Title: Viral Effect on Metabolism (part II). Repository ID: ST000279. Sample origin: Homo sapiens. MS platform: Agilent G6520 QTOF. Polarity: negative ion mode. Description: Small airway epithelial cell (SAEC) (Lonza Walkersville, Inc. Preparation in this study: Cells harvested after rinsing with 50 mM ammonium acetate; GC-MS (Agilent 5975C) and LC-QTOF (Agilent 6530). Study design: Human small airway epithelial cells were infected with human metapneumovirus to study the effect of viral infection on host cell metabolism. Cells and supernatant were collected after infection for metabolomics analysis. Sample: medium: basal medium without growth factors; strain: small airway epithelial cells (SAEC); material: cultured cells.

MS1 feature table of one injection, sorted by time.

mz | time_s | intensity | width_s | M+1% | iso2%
265.047 | 293 | 2.4e3 | 23 | - | -
157.082 | 293 | 1.8e3 | 6 | - | -
271.028 | 294 | 2.8e3 | 101 | - | -
416.156 | 294 | 1.8e3 | 36 | - | -
430.168 | 294 | 1.6e3 | 32 | - | -
263.103 | 295 | 1.7e3 | 12 | - | -
254.077 | 296 | 1.7e3 | 16 | - | -
195.047 | 296 | 1.6e3 | 13 | - | -
291.096 | 297 | 2.2e3 | 12 | - | -
142.067 | 297 | 1.6e3 | 33 | - | -
262.073 | 298 | 2.6e3 | 90 | - | -
222.035 | 298 | 2.3e3 | 34 | - | -
254.129 | 298 | 2.0e3 | 31 | - | -
271.228 | 298 | 1.8e3 | 23 | - | -
345.092 | 298 | 1.7e3 | 33 | - | -
433.146 | 298 | 1.7e3 | 32 | - | -
328.146 | 300 | 2.0e3 | 11 | - | -
415.154 | 301 | 5.1e3 | 33 | - | -
226.073 | 301 | 2.4e3 | 24 | - | -
295.180 | 303 | 3.5e3 | 43 | - | -
744.953 | 303 | 2.7e3 | 246 | - | -
432.259 | 303 | 2.1e3 | 9 | - | -
347.013 | 303 | 1.9e3 | 50 | - | -
318.149 | 304 | 1.8e3 | 7 | - | -
644.959 | 305 | 2.9e3 | 248 | - | -
156.956 | 305 | 1.9e3 | 7 | - | -
205.060 | 306 | 3.1e3 | 8 | - | -
195.049 | 306 | 1.7e3 | 5 | - | -
1153.716 | 307 | 4.1e3 | 47 | 48 | -
694.957 | 307 | 2.8e3 | 238 | - | -
794.951 | 308 | 2.9e3 | 233 | - | -
494.969 | 308 | 2.9e3 | 265 | - | -
448.262 | 308 | 2.3e3 | 105 | - | -
297.240 | 309 | 1.9e3 | 22 | - | -
195.044 | 310 | 1.6e3 | 13 | - | -
325.032 | 312 | 1.7e3 | 6 | - | -
263.101 | 312 | 1.6e3 | 12 | - | -
444.973 | 313 | 3.1e3 | 247 | - | -
416.267 | 313 | 2.1e3 | 124 | - | -
176.929 | 313 | 1.8e3 | 101 | - | -
275.219 | 313 | 1.8e3 | 89 | - | -
430.974 | 314 | 2.7e3 | 125 | - | -
339.198 | 314 | 1.9e3 | 14 | - | -
294.987 | 314 | 1.6e3 | 8 | - | -
285.261 | 316 | 2.0e3 | 41 | - | -
269.245 | 318 | 2.8e3 | 21 | - | -
248.058 | 319 | 2.3e3 | 43 | - | -
432.263 | 319 | 2.3e3 | 119 | - | -
325.037 | 319 | 1.9e3 | 7 | - | -
307.162 | 319 | 1.7e3 | 62 | - | -
447.273 | 320 | 1.9e3 | 103 | - | -
594.963 | 321 | 2.9e3 | 244 | - | -
174.958 | 321 | 2.6e3 | 93 | - | -
265.037 | 323 | 2.0e3 | 9 | - | -
1167.699 | 323 | 2.0e3 | 58 | 73 | -
504.233 | 324 | 1.6e3 | 25 | - | -
621.309 | 325 | 3.1e3 | 51 | - | -
98.953 | 325 | 2.0e3 | 100 | - | -
116.998 | 325 | 1.7e3 | 87 | - | -
269.245 | 326 | 2.6e3 | 9 | - | -
480.972 | 326 | 2.0e3 | 194 | - | -
156.954 | 327 | 2.4e3 | 31 | - | -
183.010 | 327 | 2.1e3 | 72 | - | -
325.028 | 327 | 2.0e3 | 9 | - | -
473.278 | 327 | 1.6e3 | 14 | - | -
275.105 | 328 | 3.2e3 | 106 | - | -
544.966 | 328 | 2.9e3 | 189 | - | -
600.324 | 329 | 3.4e3 | 55 | - | -
339.196 | 329 | 2.2e3 | 21 | - | -
755.457 | 329 | 1.7e3 | 217 | - | -
394.976 | 330 | 3.8e3 | 193 | - | -
414.252 | 330 | 2.4e3 | 116 | - | -
204.914 | 330 | 2.4e3 | 87 | - | -
318.148 | 330 | 1.9e3 | 29 | - | -
195.048 | 330 | 1.7e3 | 12 | - | -
380.976 | 331 | 3.3e3 | 224 | - | -
138.943 | 331 | 2.5e3 | 102 | - | -
289.074 | 332 | 4.3e3 | 7 | - | -
174.960 | 332 | 1.9e3 | 8 | - | -
223.024 | 332 | 1.7e3 | 24 | - | -
137.032 | 332 | 1.6e3 | 31 | - | -
345.090 | 333 | 2.2e3 | 52 | - | -
129.088 | 334 | 4.8e3 | 9 | - | -
571.290 | 334 | 1.8e3 | 34 | - | -
273.011 | 334 | 1.7e3 | 13 | - | -
254.959 | 335 | 1.9e3 | 96 | - | -
263.050 | 336 | 2.5e3 | 7 | - | -
194.987 | 337 | 3.2e3 | 243 | - | -
244.986 | 337 | 2.3e3 | 95 | - | -
337.230 | 337 | 2.1e3 | 10 | - | -
274.056 | 338 | 3.3e3 | 161 | - | -
271.028 | 338 | 2.8e3 | 14 | - | -
265.031 | 338 | 2.5e3 | 52 | - | -
504.229 | 338 | 1.6e3 | 34 | - | -
597.305 | 339 | 3.1e3 | 63 | - | -
261.126 | 339 | 1.8e3 | 31 | - | -
312.987 | 339 | 1.8e3 | 18 | - | -
254.075 | 340 | 1.6e3 | 52 | - | -
433.292 | 342 | 2.9e3 | 89 | - | -
271.023 | 342 | 2.4e3 | 15 | - | -
197.000 | 342 | 2.2e3 | 52 | - | -
297.153 | 343 | 2.9e3 | 89 | - | -
248.059 | 343 | 2.7e3 | 45 | - | -
232.923 | 343 | 1.7e3 | 73 | - | -
291.098 | 344 | 2.5e3 | 24 | - | -
503.158 | 344 | 2.0e3 | 10 | - | -
263.103 | 344 | 1.7e3 | 34 | - | -
361.189 | 344 | 1.6e3 | 52 | - | -
115.041 | 345 | 3.6e3 | 79 | - | -
205.055 | 345 | 3.5e3 | 68 | - | -
187.134 | 346 | 3.5e3 | 79 | - | -
129.088 | 347 | 4.4e3 | 47 | - | -
581.366 | 347 | 2.4e3 | 142 | - | -
233.153 | 348 | 1.8e3 | 25 | - | -
157.085 | 348 | 1.8e3 | 74 | - | -
157.017 | 349 | 2.1e3 | 10 | - | -
192.070 | 349 | 2.1e3 | 251 | - | -
155.948 | 349 | 1.8e3 | 121 | - | -
194.985 | 350 | 2.7e3 | 11 | - | -
156.954 | 350 | 2.6e3 | 42 | - | -
870.620 | 350 | 1.8e3 | 29 | 64 | -
344.985 | 351 | 2.9e3 | 145 | - | -
174.060 | 353 | 3.0e3 | 122 | - | -
94.982 | 354 | 1.7e3 | 90 | - | -
294.988 | 355 | 1.8e3 | 13 | - | -
279.131 | 355 | 1.7e3 | 12 | - | -
844.604 | 356 | 2.4e3 | 30 | 51 | -
503.162 | 356 | 2.1e3 | 28 | - | -
341.114 | 356 | 1.8e3 | 15 | - | -
447.272 | 357 | 1.7e3 | 37 | - | -
165.024 | 358 | 1.8e3 | 43 | - | -
397.138 | 358 | 1.7e3 | 47 | - | -
271.025 | 359 | 2.6e3 | 23 | - | -
134.974 | 359 | 2.2e3 | 104 | - | -
352.857 | 359 | 1.9e3 | 154 | - | -
285.263 | 359 | 1.6e3 | 12 | - | -
838.558 | 361 | 4.8e3 | 28 | - | -
194.940 | 361 | 4.3e3 | 112 | - | -
325.034 | 361 | 2.4e3 | 38 | - | -
291.102 | 361 | 2.3e3 | 10 | - | -
277.011 | 361 | 2.0e3 | 25 | - | -
185.154 | 361 | 1.7e3 | 40 | - | -
341.109 | 362 | 1.7e3 | 10 | - | -
843.593 | 363 | 2.9e3 | 26 | - | -
244.984 | 363 | 2.3e3 | 16 | - | -
261.128 | 363 | 1.8e3 | 18 | - | -
841.577 | 364 | 3.0e3 | 29 | - | -
433.294 | 364 | 2.2e3 | 16 | - | -
297.243 | 364 | 1.7e3 | 49 | - | -
232.922 | 364 | 1.7e3 | 25 | - | -
285.258 | 364 | 1.7e3 | 11 | - | -
318.149 | 364 | 1.7e3 | 34 | - | -
816.571 | 365 | 4.0e3 | 30 | 45 | -
181.069 | 365 | 2.1e3 | 30 | - | -
339.027 | 365 | 1.8e3 | 15 | - | -
836.540 | 366 | 3.8e3 | 27 | - | -
174.958 | 366 | 2.0e3 | 37 | - | -
339.032 | 366 | 1.9e3 | 72 | - | -
307.026 | 366 | 1.7e3 | 27 | - | -
839.561 | 367 | 2.4e3 | 27 | - | -
307.162 | 367 | 1.8e3 | 25 | - | -
122.968 | 368 | 4.1e3 | 93 | - | -
202.053 | 369 | 4.2e3 | 119 | - | -
834.525 | 369 | 3.3e3 | 27 | - | -
837.544 | 369 | 2.0e3 | 30 | - | -
272.066 | 369 | 2.0e3 | 21 | - | -
300.114 | 369 | 2.0e3 | 76 | - | -
271.227 | 369 | 1.7e3 | 68 | - | -
269.045 | 370 | 4.9e3 | 95 | 22 | -
183.010 | 370 | 2.7e3 | 16 | - | -
372.112 | 371 | 1.9e3 | 83 | - | -
223.024 | 371 | 1.7e3 | 20 | - | -
195.050 | 371 | 1.6e3 | 11 | - | -
195.083 | 372 | 2.3e3 | 33 | - | -
835.529 | 372 | 1.9e3 | 26 | - | -
365.256 | 372 | 1.7e3 | 47 | - | -
191.995 | 373 | 1.9e3 | 42 | - | -
198.965 | 373 | 1.8e3 | 58 | - | -
262.072 | 375 | 2.3e3 | 50 | - | -
279.126 | 375 | 2.0e3 | 12 | - | -
268.149 | 375 | 1.6e3 | 49 | - | -
61.989 | 376 | 4.6e3 | 45 | - | -
271.030 | 376 | 2.2e3 | 20 | - | -
269.246 | 377 | 2.8e3 | 6 | - | -
196.996 | 377 | 1.6e3 | 9 | - | -
341.148 | 378 | 2.2e3 | 5 | - | -
352.856 | 378 | 1.7e3 | 76 | - | -
405.074 | 379 | 2.1e3 | 19 | - | -
365.094 | 380 | 2.5e3 | 6 | - | -
137.027 | 380 | 2.2e3 | 14 | - | -
388.816 | 380 | 1.8e3 | 213 | - | -
183.016 | 382 | 5.1e3 | 76 | - | -
345.092 | 383 | 1.9e3 | 25 | - | -
244.990 | 383 | 1.8e3 | 8 | - | -
433.193 | 383 | 1.7e3 | 11 | - | -
391.088 | 383 | 1.7e3 | 9 | - | -
312.999 | 384 | 2.2e3 | 26 | - | -
265.029 | 384 | 1.9e3 | 25 | - | -
268.149 | 384 | 1.6e3 | 49 | - | -
415.121 | 386 | 1.8e3 | 15 | - | -
